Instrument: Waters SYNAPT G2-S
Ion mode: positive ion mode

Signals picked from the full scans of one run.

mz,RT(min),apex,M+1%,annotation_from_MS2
113.9640,3.46,9.6e3,-,
239.0893,3.46,3.9e3,-,
273.1676,3.54,3.2e3,14,
165.0482,3.68,4.0e3,-,
229.1412,3.68,2.5e3,13,
205.0797,3.74,2.3e3,-,
362.1906,3.82,5.7e4,37,
569.3128,3.82,1.8e3,31,
191.9404,4.15,3.1e3,-,
384.2032,4.21,3.0e4,39,
241.0684,4.21,1.6e4,-,
185.1146,4.28,5.8e3,-,
755.3649,4.28,1.9e3,48,
290.8583,4.28,1.9e3,-,
179.0641,4.40,3.6e3,-,
137.9879,4.48,9.3e3,10,
406.2161,4.67,3.5e4,-,
167.9175,4.81,3.3e3,-,
245.8945,4.95,3.6e3,-,
117.9350,4.95,2.2e3,-,
208.9439,5.00,4.2e3,-,
126.9718,5.08,2.2e3,-,
229.1410,5.14,1.2e4,-,
268.9105,5.28,8.0e3,-,
417.2384,5.28,5.3e3,-,
203.0635,5.28,2.7e3,-,
428.2294,5.34,3.8e4,40,
195.9124,5.41,9.2e3,-,
190.9335,5.41,9.1e3,-,
158.9616,5.41,2.1e3,-,
218.9283,5.47,3.3e3,-,
755.6178,5.61,3.0e3,-,
236.9388,5.61,2.5e3,21,
233.0786,5.69,5.7e3,-,
806.5649,6.02,2.0e3,-,
237.1102,6.22,9.7e3,-,
848.7790,6.28,2.1e3,-,
462.3918,6.36,3.7e3,-,
756.5525,6.42,5.4e3,50,
762.5033,6.50,1.9e3,45,
480.2766,6.56,2.8e5,26,
462.2661,6.56,1.5e5,26,
560.2612,6.56,3.8e4,27,
569.2090,6.56,1.9e4,54,
337.2524,6.56,1.9e4,23,
828.5497,6.56,1.5e4,50,
355.2625,6.56,1.0e4,26,
502.2580,6.56,8.5e3,-,
780.5513,6.56,4.3e3,48,
804.5495,6.56,3.9e3,50,
811.3884,6.56,3.2e3,-,
812.8889,6.56,2.4e3,-,
833.5826,6.56,2.3e3,-,
778.5388,6.56,1.8e3,63,
538.2789,6.65,1.3e5,28,
498.2869,6.65,5.3e4,32,
554.2449,6.65,4.3e4,32,
520.2685,6.65,1.4e4,-,
574.2141,6.65,5.6e3,-,
319.2417,6.65,5.3e3,-,
551.1976,6.65,5.0e3,-,
126.0222,6.65,4.8e3,-,
477.2295,6.65,3.2e3,-,
741.5240,6.65,2.4e3,-,
496.2711,6.77,7.5e4,27,C26H42NO6S+
536.2634,6.77,5.3e4,27,
478.2606,6.77,2.6e4,33,
514.2813,6.77,1.9e4,-,
558.2449,6.77,1.8e4,30,
460.2502,6.77,1.4e4,-,
285.2036,6.77,6.7e3,-,
567.1943,6.77,4.3e3,-,
407.2034,6.77,4.0e3,-,
518.2529,6.77,3.6e3,-,
770.5574,6.77,2.6e3,-,
767.5349,6.77,2.5e3,-,
460.3759,6.77,2.1e3,-,
331.2261,6.85,4.8e3,-,
315.1777,6.91,1.4e4,-,
513.3166,6.91,7.1e3,-,
485.2878,6.91,2.1e3,-,
373.2550,6.99,1.9e4,22,
213.1462,6.99,1.3e4,-,
461.2917,7.05,8.5e4,-,
417.2814,7.05,3.6e4,-,
355.2632,7.13,1.9e5,23,
373.2730,7.13,7.9e4,-,
489.3204,7.13,5.7e4,-,
511.3022,7.13,3.7e4,30,
471.3099,7.13,2.8e4,39,
453.2991,7.13,1.0e4,-,
427.3196,7.13,7.4e3,-,
159.1173,7.13,7.3e3,-,
506.3378,7.13,5.3e3,16,
199.1489,7.13,5.0e3,-,
128.0623,7.13,4.7e3,-,
173.1328,7.13,4.3e3,-,
183.1173,7.13,4.2e3,-,
145.1017,7.13,4.0e3,-,
161.1328,7.13,3.4e3,-,
